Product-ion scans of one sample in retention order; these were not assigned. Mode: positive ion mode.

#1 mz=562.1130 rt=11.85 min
95.0886 <543>,
135.0866 <673>,
173.0912 <456>,
283.1719 <521>,
283.9776 <391>,
363.2440 <435>,
403.8172 <413>,
430.2534 <435>,
436.9472 <435>,
463.1886 <608>,
517.3413 <999>,
545.3014 <456>,
552.8527 <826>

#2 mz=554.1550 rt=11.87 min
148.0739 <25>,
223.0660 <392>,
224.0661 <73>,
266.9905 <23>,
267.0059 <162>,
281.0520 <134>,
282.0558 <41>,
341.0319 <22>,
355.0711 <999>,
356.0678 <177>,
371.1015 <130>,
371.1218 <35>,
372.1043 <43>

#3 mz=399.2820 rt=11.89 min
176.1109 <609>,
209.0520 <877>,
227.1704 <439>,
233.0631 <585>,
238.1534 <658>,
267.0075 <999>,
281.2118 <487>,
297.1027 <536>,
314.1785 <585>,
325.9944 <634>,
326.1918 <463>,
326.9771 <536>,
343.2102 <658>,
381.2184 <512>

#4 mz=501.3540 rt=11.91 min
135.0747 <237>,
179.0584 <362>,
255.0136 <250>,
277.1548 <587>,
281.0534 <999>,
295.1681 <346>,
295.1804 <753>,
299.1218 <225>,
340.2335 <262>,
342.9068 <237>,
368.1248 <250>,
446.3828 <287>

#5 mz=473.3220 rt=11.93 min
80.9444 <999>,
189.0553 <526>,
357.1905 <552>,
413.2147 <473>,
442.1832 <683>

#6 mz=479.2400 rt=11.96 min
156.0475 <90>,
156.0574 <328>,
157.0696 <192>,
183.0880 <65>,
184.0925 <85>,
206.0316 <106>,
211.0653 <106>,
239.1534 <62>,
255.0257 <85>,
317.1685 <85>,
318.1671 <999>,
319.1671 <104>,
357.0276 <73>,
367.1236 <101>,
367.1418 <272>,
368.1530 <161>,
395.2213 <73>,
434.2192 <73>

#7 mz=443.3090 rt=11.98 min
82.9434 <449>,
107.9674 <449>,
217.0440 <408>,
217.9337 <999>,
221.1584 <714>,
228.1467 <591>,
229.1584 <591>,
230.0819 <775>,
317.1159 <428>,
317.1706 <367>,
404.2410 <408>,
408.1837 <367>,
425.3123 <490>

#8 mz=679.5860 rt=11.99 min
111.0938 <331>,
129.0996 <773>,
189.0414 <331>,
197.1456 <331>,
264.8694 <368>,
291.2367 <534>,
347.3104 <331>,
383.3284 <999>,
383.3383 <479>,
384.3276 <368>,
479.3132 <626>,
554.8869 <497>,
554.9173 <534>,
559.9421 <368>,
593.6955 <350>,
606.4311 <442>,
609.2388 <331>,
662.4382 <460>

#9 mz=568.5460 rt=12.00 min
103.0087 <147>,
253.1366 <147>,
256.2644 <164>,
256.8356 <524>,
283.2704 <303>,
284.2738 <147>,
284.3018 <999>,
291.1118 <205>,
311.2917 <549>,
312.1315 <205>,
312.3224 <156>,
320.9741 <180>,
326.3958 <172>,
337.1895 <147>,
409.1841 <164>,
445.9128 <156>,
483.2964 <516>,
532.4041 <164>

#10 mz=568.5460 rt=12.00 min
97.0644 <392>,
248.1302 <411>,
256.2364 <353>,
269.0028 <353>,
273.2662 <470>,
283.2739 <392>,
284.2992 <353>,
311.2983 <740>,
312.3245 <999>,
313.8940 <431>,
340.3590 <411>,
340.3744 <882>,
370.9088 <411>,
380.9882 <392>,
397.9362 <470>,
459.0668 <470>,
523.4560 <451>,
541.4232 <431>

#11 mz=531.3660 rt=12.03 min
156.9466 <606>,
191.1071 <999>,
224.0434 <606>,
245.1057 <636>,
269.1236 <545>,
274.0463 <545>,
310.8670 <817>,
407.1201 <848>,
438.1410 <666>,
484.3038 <727>,
490.3038 <575>

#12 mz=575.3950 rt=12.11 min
133.0829 <574>,
233.0725 <617>,
347.1523 <999>,
355.0052 <446>,
380.3250 <383>,
445.2831 <425>,
446.0150 <383>,
456.8243 <383>

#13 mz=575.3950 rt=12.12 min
133.0825 <500>,
174.0138 <454>,
207.0534 <840>,
211.1449 <727>,
216.9189 <522>,
231.0684 <500>,
244.8385 <590>,
265.1913 <999>,
271.1064 <431>,
297.2442 <477>,
309.0702 <454>,
310.2468 <522>,
357.1469 <454>,
408.7779 <431>,
421.2943 <522>,
502.4427 <431>,
531.8823 <431>,
564.5378 <545>

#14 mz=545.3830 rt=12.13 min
208.9578 <146>,
217.1570 <154>,
259.1356 <179>,
344.7707 <146>,
358.2108 <146>,
375.1987 <227>,
378.1003 <179>,
387.3512 <999>,
458.3421 <236>,
499.3139 <195>,
528.3817 <211>

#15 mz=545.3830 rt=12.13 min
198.8633 <134>,
226.9631 <128>,
239.0300 <134>,
249.0513 <128>,
265.0299 <122>,
265.0453 <166>,
274.0576 <115>,
305.2108 <154>,
377.1423 <115>,
433.2456 <128>,
463.1916 <166>,
489.7845 <115>,
545.3771 <999>

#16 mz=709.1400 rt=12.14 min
279.0553 <54>,
371.1046 <56>,
441.2889 <48>,
477.8022 <48>,
540.2609 <72>,
541.2960 <54>,
548.5186 <64>,
551.2415 <67>,
578.9227 <51>,
709.1435 <999>

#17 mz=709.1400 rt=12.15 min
260.8641 <32>,
325.0258 <37>,
377.0515 <36>,
401.2169 <32>,
589.4487 <43>,
606.9308 <36>,
662.4316 <89>,
668.9736 <32>,
678.6085 <36>,
709.1472 <999>

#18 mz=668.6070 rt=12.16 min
221.0693 <111>,
245.1131 <54>,
273.0503 <57>,
283.2641 <660>,
284.2726 <159>,
285.9109 <60>,
311.2945 <799>,
312.2874 <54>,
340.3406 <219>,
356.1605 <117>,
365.2004 <138>,
465.2425 <60>,
480.9776 <60>,
656.7211 <75>,
659.4181 <75>,
668.6049 <999>

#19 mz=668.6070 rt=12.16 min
135.0863 <71>,
264.1631 <60>,
281.0394 <74>,
283.2371 <55>,
283.2610 <999>,
283.2754 <366>,
288.8445 <58>,
297.2697 <60>,
311.2908 <357>,
311.3087 <246>,
312.3067 <49>,
388.1945 <203>,
526.4641 <63>,
580.9743 <49>

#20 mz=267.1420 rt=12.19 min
80.9781 <218>,
98.9800 <174>,
98.9872 <999>,
107.0928 <59>,
163.0796 <53>,
165.0530 <64>,
165.9774 <56>,
167.0297 <70>,
191.1099 <76>,
209.1064 <56>,
237.1009 <62>,
249.1131 <73>

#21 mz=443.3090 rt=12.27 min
104.9638 <638>,
147.0258 <555>,
221.0941 <722>,
230.0938 <583>,
274.1051 <500>,
275.0919 <638>,
337.7451 <999>,
402.1348 <555>,
403.2646 <583>,
405.2819 <527>,
407.4993 <583>

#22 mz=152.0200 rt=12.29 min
58.0641 <120>,
69.9942 <999>,
70.9911 <51>,
83.0648 <109>,
83.9416 <72>,
97.9476 <48>,
98.9600 <96>,
98.9660 <104>,
99.9483 <80>,
100.9599 <136>,
107.0943 <61>,
118.0637 <77>,
124.9586 <51>,
124.9665 <184>,
125.0089 <51>,
126.9595 <200>,
135.0873 <48>,
135.0984 <72>

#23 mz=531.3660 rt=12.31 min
133.9751 <514>,
150.0643 <571>,
194.1125 <628>,
201.0811 <571>,
203.0612 <514>,
229.0451 <999>,
458.3017 <628>

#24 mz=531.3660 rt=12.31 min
135.0049 <243>,
194.1216 <160>,
206.0460 <115>,
229.1172 <115>,
236.0964 <115>,
243.9359 <115>,
262.0617 <115>,
287.1258 <192>,
329.1003 <179>,
388.1052 <115>,
443.1198 <128>,
449.9817 <218>,
490.9546 <154>,
513.1976 <134>,
520.1227 <128>,
531.3661 <999>

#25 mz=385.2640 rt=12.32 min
93.0354 <244>,
98.0567 <390>,
131.0781 <219>,
144.9955 <999>,
165.0872 <232>,
178.9968 <341>,
231.1388 <256>,
241.1095 <305>,
299.1980 <268>,
317.2325 <329>,
322.2126 <317>,
345.1655 <244>,
345.2419 <219>,
367.2239 <244>

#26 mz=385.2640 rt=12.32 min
58.0751 <514>,
133.0704 <656>,
147.0578 <571>,
153.0909 <942>,
159.0816 <685>,
175.1446 <628>,
216.1341 <828>,
235.1287 <571>,
273.1174 <571>,
274.1194 <685>,
278.1656 <542>,
279.1527 <685>,
332.1577 <628>,
342.1717 <999>,
352.2121 <599>

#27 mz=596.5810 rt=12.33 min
221.0466 <333>,
273.1130 <370>,
283.2621 <999>,
311.2881 <333>,
334.0293 <444>,
340.3026 <444>,
340.3654 <407>,
360.2299 <352>,
383.1874 <333>,
411.3923 <462>,
491.3939 <629>,
538.2399 <407>,
551.3386 <370>

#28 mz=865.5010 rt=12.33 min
325.0204 <64>,
468.7774 <49>,
481.0204 <49>,
684.3594 <51>,
700.8533 <51>,
720.4232 <62>,
752.1051 <51>,
757.8815 <51>,
775.5083 <49>,
776.5202 <51>,
856.3967 <113>,
865.4915 <999>

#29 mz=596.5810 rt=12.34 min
88.0798 <357>,
102.0947 <357>,
107.9670 <464>,
119.0149 <999>,
177.1170 <375>,
217.0847 <482>,
283.2681 <749>,
312.3296 <589>,
367.3476 <392>,
371.2158 <446>,
375.0194 <392>,
409.0488 <446>,
411.3807 <357>,
421.2339 <428>,
551.3496 <642>,
555.3509 <428>,
585.2809 <375>,
594.6991 <589>

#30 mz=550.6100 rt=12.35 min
85.1003 <183>,
202.0544 <568>,
273.1519 <375>,
383.1713 <173>,
505.1905 <173>,
505.3359 <183>,
510.1545 <375>,
550.6125 <999>

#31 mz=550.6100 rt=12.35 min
130.0467 <848>,
165.0951 <605>,
197.0791 <757>,
217.0777 <545>,
222.8789 <999>,
225.1099 <696>,
231.1118 <545>,
275.0556 <575>,
275.1580 <605>,
307.1920 <999>,
318.1162 <605>,
326.2357 <696>,
347.2452 <726>

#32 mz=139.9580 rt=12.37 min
62.9622 <68>,
69.0344 <49>,
80.9695 <149>,
80.9797 <212>,
88.0260 <62>,
93.0551 <65>,
93.0609 <68>,
97.9038 <52>,
98.9853 <157>,
100.0756 <999>,
100.0834 <160>

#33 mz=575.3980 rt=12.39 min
123.1236 <999>,
164.9251 <514>,
217.0857 <514>,
251.1458 <571>,
301.1626 <913>,
329.8563 <571>,
415.1650 <599>,
441.3809 <514>,
466.7697 <514>,
573.4995 <514>

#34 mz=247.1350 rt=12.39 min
82.0565 <61>,
107.0580 <24>,
107.0638 <22>,
123.0879 <23>,
123.0950 <21>,
124.0869 <999>,
124.0969 <125>,
125.0987 <34>,
148.0871 <146>,
148.0957 <55>,
201.0443 <22>

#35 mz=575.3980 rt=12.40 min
121.1000 <418>,
190.0066 <418>,
234.9940 <511>,
249.0442 <441>,
255.2254 <999>,
299.1573 <464>,
405.2955 <418>,
425.2597 <441>

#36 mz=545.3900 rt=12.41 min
234.1106 <446>,
259.0900 <999>,
274.0904 <446>,
279.0876 <638>,
286.9320 <744>,
291.2343 <786>,
303.2272 <404>,
319.2266 <510>,
329.1642 <446>,
332.1884 <425>,
373.8016 <383>,
446.3535 <446>,
446.4733 <383>,
504.9667 <383>,
505.9679 <446>,
520.9872 <531>

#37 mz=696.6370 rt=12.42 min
109.1016 <32>,
259.1262 <39>,
261.0514 <38>,
311.2922 <519>,
339.3365 <36>,
434.9696 <38>,
465.3125 <45>,
515.9073 <65>,
611.3890 <39>,
623.3589 <32>,
629.3622 <34>,
655.3698 <32>,
677.6932 <34>,
679.6948 <43>,
696.6468 <999>

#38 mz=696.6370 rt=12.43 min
97.1037 <78>,
151.0719 <74>,
168.1061 <103>,
309.8515 <91>,
311.2660 <103>,
311.2958 <999>,
312.2975 <206>,
392.1210 <120>,
470.1960 <194>,
515.4412 <83>,
561.2559 <111>,
577.5086 <83>,
657.0851 <78>

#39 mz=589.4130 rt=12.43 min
109.1025 <608>,
134.9529 <435>,
326.8192 <435>,
341.1460 <999>,
438.9799 <413>,
463.7835 <391>,
508.9411 <543>,
572.3176 <391>,
573.2830 <869>

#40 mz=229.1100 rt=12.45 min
80.0550 <117>,
95.0808 <78>,
101.9412 <84>,
124.0857 <54>,
134.9659 <66>,
136.9716 <57>,
143.0617 <54>,
146.0972 <75>,
148.0872 <999>,
173.1091 <132>,
199.1393 <180>

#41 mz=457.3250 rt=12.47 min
97.1057 <416>,
104.1067 <347>,
107.9681 <430>,
111.0517 <999>,
159.0397 <416>,
227.0579 <347>,
241.0116 <278>,
268.0150 <250>,
277.1648 <347>,
297.1773 <361>,
301.0884 <361>,
329.1436 <819>,
413.1013 <347>

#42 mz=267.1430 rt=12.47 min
80.9797 <32>,
98.9799 <188>,
98.9865 <999>,
107.0541 <54>,
123.1275 <81>,
135.1134 <38>,
136.0636 <39>,
177.0944 <36>,
211.1660 <43>,
225.1482 <72>,
226.2153 <32>,
240.2081 <45>,
253.1535 <43>

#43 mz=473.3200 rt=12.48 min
140.0659 <500>,
191.0327 <449>,
214.0458 <449>,
238.9963 <474>,
239.2463 <624>,
241.1637 <449>,
317.1783 <749>,
319.0523 <525>,
331.0381 <624>,
348.1282 <674>,
390.9545 <749>,
434.3794 <599>,
446.2404 <999>,
446.2561 <849>,
456.2781 <525>

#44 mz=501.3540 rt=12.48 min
135.0825 <354>,
177.0830 <369>,
205.0769 <339>,
277.1735 <384>,
295.1734 <999>,
296.1832 <458>,
315.9989 <295>,
379.8119 <398>,
382.2574 <546>,
441.3004 <266>

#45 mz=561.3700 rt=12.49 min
89.0590 <999>,
273.1068 <883>,
297.1032 <691>,
361.2377 <691>,
401.0449 <691>,
427.6724 <730>,
446.4214 <691>,
477.3226 <691>,
503.3418 <807>,
520.2869 <730>

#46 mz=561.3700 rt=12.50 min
161.0252 <379>,
181.9669 <999>,
249.1088 <379>,
272.2160 <288>,
302.9466 <379>,
305.1546 <500>,
328.8660 <273>,
365.2285 <515>,
376.9903 <288>,
380.9810 <288>,
419.1137 <348>,
426.9936 <303>,
431.1048 <379>,
487.1911 <363>,
500.2953 <333>

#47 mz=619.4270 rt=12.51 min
228.1077 <65>,
239.1678 <62>,
291.8662 <102>,
389.2441 <59>,
479.2460 <62>,
487.1710 <56>,
610.3249 <62>,
619.4335 <999>

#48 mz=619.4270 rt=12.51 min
210.9571 <134>,
250.8605 <61>,
297.2290 <58>,
298.9145 <85>,
337.2010 <88>,
452.1981 <55>,
467.2236 <82>,
560.0913 <64>,
619.4338 <999>

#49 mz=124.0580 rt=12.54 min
66.0377 <137>,
69.0401 <124>,
77.0409 <144>,
81.0595 <158>,
83.0600 <999>,
92.0340 <124>,
107.0607 <550>,
107.0718 <144>,
108.0680 <254>,
108.0854 <137>

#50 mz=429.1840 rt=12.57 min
124.9221 <101>,
126.9717 <112>,
162.9744 <96>,
178.1030 <154>,
187.1529 <191>,
204.9624 <213>,
223.0509 <96>,
231.1098 <96>,
245.0762 <186>,
281.1117 <101>,
317.0876 <999>,
318.0920 <143>,
319.1858 <106>,
327.0876 <96>,
395.1278 <117>

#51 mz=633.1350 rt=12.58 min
144.9342 <14>,
242.8550 <17>,
253.1916 <21>,
257.0864 <33>,
341.0322 <16>,
358.9690 <18>,
383.1875 <14>,
535.3110 <21>,
537.8948 <19>,
605.3586 <15>,
615.4497 <14>,
621.2733 <15>,
622.7593 <16>,
633.1433 <999>

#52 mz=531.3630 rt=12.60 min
85.8935 <999>,
147.0088 <431>,
234.9525 <327>,
259.1365 <810>,
317.2157 <758>,
328.9614 <327>,
349.1906 <362>,
363.1561 <327>,
363.3212 <362>,
392.0925 <310>,
399.1415 <482>,
408.9339 <310>

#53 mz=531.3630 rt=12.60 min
136.0911 <583>,
163.0249 <722>,
179.1819 <555>,
207.0948 <527>,
289.0592 <500>,
296.1790 <583>,
369.0464 <500>,
394.3331 <943>,
445.0611 <638>,
447.3434 <833>,
448.1813 <500>,
451.3069 <638>,
480.7993 <638>,
485.2639 <611>,
488.0790 <999>,
523.6935 <500>

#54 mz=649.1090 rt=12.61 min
175.0383 <771>,
225.0133 <685>,
239.0882 <514>,
242.9336 <514>,
264.2719 <999>,
371.2218 <514>,
399.3275 <542>,
404.9641 <571>,
476.5089 <571>,
493.2861 <571>,
551.5219 <685>,
589.4083 <514>,
603.2888 <685>

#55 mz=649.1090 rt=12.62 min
135.1175 <290>,
216.9243 <257>,
235.1689 <223>,
256.9835 <491>,
362.9121 <279>,
388.1953 <212>,
450.9924 <201>,
603.4724 <223>,
649.1084 <999>

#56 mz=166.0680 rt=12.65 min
67.0537 <61>,
83.0623 <53>,
107.0632 <76>,
107.0683 <109>,
108.0867 <73>,
115.0572 <85>,
120.0803 <58>,
121.0250 <53>,
124.0890 <999>,
125.0863 <88>,
132.0646 <79>,
139.0583 <70>,
148.1124 <53>

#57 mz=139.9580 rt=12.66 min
80.9724 <167>,
80.9785 <210>,
96.0742 <47>,
98.9630 <49>,
98.9689 <52>,
98.9912 <121>,
100.0767 <999>,
102.9548 <44>,
115.0586 <106>

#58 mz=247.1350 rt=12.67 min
107.0650 <64>,
108.0632 <28>,
124.0892 <999>,
125.0895 <130>,
142.0361 <23>,
148.0897 <123>,
161.0559 <23>,
174.1327 <23>,
191.1422 <21>,
204.1664 <33>,
207.0399 <28>

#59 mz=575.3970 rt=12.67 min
154.9757 <734>,
195.1218 <852>,
232.0761 <617>,
247.1342 <911>,
271.0966 <676>,
341.0641 <558>,
386.1195 <529>,
450.7908 <999>,
499.3556 <587>,
509.0702 <529>,
517.9471 <617>,
547.2739 <705>

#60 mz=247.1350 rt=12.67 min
78.9826 <27>,
83.0561 <49>,
107.0598 <24>,
124.0862 <999>,
124.0929 <416>,
125.0905 <87>,
128.0599 <37>,
138.1331 <29>,
148.0747 <33>,
148.0867 <123>,
148.0963 <82>,
171.1013 <30>,
178.0732 <24>,
189.1410 <27>,
201.0387 <41>,
201.0484 <48>,
207.0274 <53>,
232.1218 <29>

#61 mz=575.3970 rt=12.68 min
156.9283 <140>,
218.9201 <177>,
241.0918 <177>,
319.1915 <155>,
333.1096 <133>,
384.7615 <192>,
495.2786 <325>,
504.3396 <207>,
534.1788 <140>,
549.2635 <148>,
575.4006 <999>

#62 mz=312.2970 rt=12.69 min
98.9868 <638>,
109.0732 <250>,
143.1025 <250>,
145.1088 <999>,
151.0409 <264>,
161.0170 <291>,
163.1140 <610>,
168.9840 <250>,
225.0782 <291>,
230.1365 <305>,
230.1513 <694>,
236.1092 <347>,
269.1689 <388>,
284.2925 <250>,
295.0674 <319>,
309.8619 <333>

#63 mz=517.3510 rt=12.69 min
140.9055 <480>,
161.0196 <442>,
235.1339 <422>,
245.0642 <346>,
261.0648 <384>,
291.0557 <404>,
318.8265 <384>,
372.2489 <404>,
401.2730 <749>,
408.0835 <365>,
420.2322 <384>,
431.2781 <999>,
432.2558 <346>,
433.2726 <480>,
459.4069 <365>,
477.1141 <346>

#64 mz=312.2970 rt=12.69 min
69.0729 <799>,
74.0941 <779>,
81.0705 <400>,
95.0896 <659>,
130.1295 <679>,
133.9867 <560>,
143.0188 <480>,
154.9717 <480>,
162.1053 <400>,
164.0768 <999>,
172.0990 <759>,
207.0968 <360>,
230.9762 <460>,
235.0079 <360>,
255.0273 <420>

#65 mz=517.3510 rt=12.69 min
375.0343 <709>,
426.3183 <677>,
434.9725 <999>

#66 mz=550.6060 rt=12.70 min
123.1232 <685>,
201.1157 <571>,
207.2107 <514>,
279.0670 <685>,
298.3531 <685>,
314.9170 <542>,
383.1286 <514>,
398.9442 <999>,
419.3125 <828>,
464.9108 <599>,
491.2092 <599>

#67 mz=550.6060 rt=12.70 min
129.8596 <579>,
199.1425 <360>,
244.8668 <420>,
252.1894 <380>,
255.8197 <360>,
281.8393 <460>,
285.1008 <399>,
304.9709 <420>,
323.1474 <519>,
377.3068 <999>,
383.1407 <420>,
383.1728 <460>,
399.1867 <500>,
406.3831 <479>,
418.9366 <420>,
469.9847 <360>

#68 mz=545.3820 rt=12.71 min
123.9430 <131>,
136.0513 <137>,
276.0014 <155>,
295.0187 <310>,
317.0857 <107>,
327.0254 <143>,
353.0641 <107>,
363.1600 <149>,
365.2699 <107>,
372.1305 <167>,
393.1906 <149>,
419.0361 <233>,
419.3409 <149>,
443.2744 <364>,
464.9763 <203>,
485.3968 <161>,
545.3847 <999>

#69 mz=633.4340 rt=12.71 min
186.9134 <408>,
307.8707 <490>,
311.9740 <449>,
334.1062 <775>,
348.0452 <408>,
386.9763 <775>,
420.1340 <449>,
429.1108 <367>,
448.3689 <999>,
559.3399 <490>,
590.2099 <367>

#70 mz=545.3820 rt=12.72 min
151.0987 <351>,
158.9648 <351>,
175.0376 <518>,
208.9519 <389>,
290.2534 <777>,
293.1403 <462>,
317.0964 <555>,
329.2342 <907>,
389.1129 <666>,
407.1850 <444>,
447.3657 <814>,
454.2904 <500>,
461.3617 <407>,
473.2642 <999>,
499.3047 <610>,
500.2907 <370>,
505.3389 <444>,
517.2808 <703>

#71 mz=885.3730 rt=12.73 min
91.0539 <27>,
119.0878 <28>,
314.0607 <30>,
385.2194 <34>,
415.1743 <49>,
419.1700 <31>,
537.8401 <30>,
691.2141 <30>,
767.2719 <32>,
767.3009 <106>,
768.2886 <188>,
768.3278 <32>,
796.4248 <34>,
804.9288 <35>,
807.3160 <59>,
842.5040 <34>,
876.3376 <92>,
885.3700 <999>

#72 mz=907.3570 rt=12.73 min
610.3845 <26>,
806.0262 <31>,
822.2198 <26>,
825.0403 <48>,
849.5554 <26>,
891.3041 <26>,
907.3592 <999>

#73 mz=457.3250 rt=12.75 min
135.0806 <363>,
165.0315 <454>,
171.0105 <381>,
208.0106 <381>,
230.2667 <999>,
239.2738 <327>,
289.0113 <509>,
295.1665 <363>,
334.8539 <763>,
411.1466 <509>,
421.2590 <545>

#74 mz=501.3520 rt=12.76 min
217.0495 <743>,
233.1182 <542>,
277.1692 <514>,
363.1844 <657>,
387.1427 <600>,
402.2675 <571>,
417.2116 <514>,
461.2286 <542>,
461.3051 <999>,
474.2106 <657>,
491.9905 <800>

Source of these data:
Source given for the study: cover crops
Preparation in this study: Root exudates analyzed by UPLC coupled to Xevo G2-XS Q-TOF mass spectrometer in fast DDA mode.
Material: root exudate
Data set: CoverCrop RootExudates LCMS/MS DDA
Keywords: cover crops
